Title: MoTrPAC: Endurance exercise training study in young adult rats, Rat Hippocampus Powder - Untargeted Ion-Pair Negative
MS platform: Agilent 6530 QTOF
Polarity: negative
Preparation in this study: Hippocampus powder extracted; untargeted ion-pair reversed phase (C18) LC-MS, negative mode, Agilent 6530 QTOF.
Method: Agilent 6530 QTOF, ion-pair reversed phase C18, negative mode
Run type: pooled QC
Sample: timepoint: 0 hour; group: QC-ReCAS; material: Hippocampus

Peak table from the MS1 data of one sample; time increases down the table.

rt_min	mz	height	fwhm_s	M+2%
1.80	594.030	1.0e3	8	-
1.80	588.010	8.8e2	10	-
1.80	659.043	7.5e2	8	-
1.82	470.037	1.3e3	13	-
1.82	570.016	1.2e3	13	-
1.82	234.977	1.2e3	25	-
1.82	492.939	8.2e2	5	-
1.82	663.982	8.1e2	7	-
1.83	552.042	1.0e3	16	-
1.83	576.940	9.2e2	15	-
1.83	61.990	9.2e2	6	-
1.83	652.017	7.3e2	7	-
1.83	982.014	7.1e2	21	-
1.83	670.006	6.8e2	10	-
1.85	727.999	1.3e3	10	-
1.85	146.966	1.0e3	12	-
1.88	658.945	1.3e3	22	-
1.88	601.961	7.6e2	12	-
1.88	678.954	7.1e2	5	-
1.88	858.915	6.6e2	7	-
1.90	546.025	8.3e2	13	-
1.90	683.963	7.4e2	8	-
1.90	704.976	7.2e2	8	-
1.92	616.920	9.9e2	10	-
1.92	634.887	7.3e2	4	-
1.92	564.982	7.0e2	12	-
1.92	559.971	6.7e2	9	-
1.93	732.934	1.3e3	15	-
1.93	738.956	1.1e3	13	-
1.95	216.854	2.4e3	20	-
1.95	598.958	1.6e3	22	-
1.95	516.955	1.4e3	21	-
1.95	680.963	1.3e3	14	-
1.95	644.987	1.3e3	13	-
1.95	505.000	1.3e3	16	-
1.95	614.926	9.7e2	22	-
1.95	820.960	9.4e2	9	-
1.95	709.020	9.4e2	10	-
1.95	586.998	8.7e2	12	-
1.95	1039.932	8.2e2	14	-
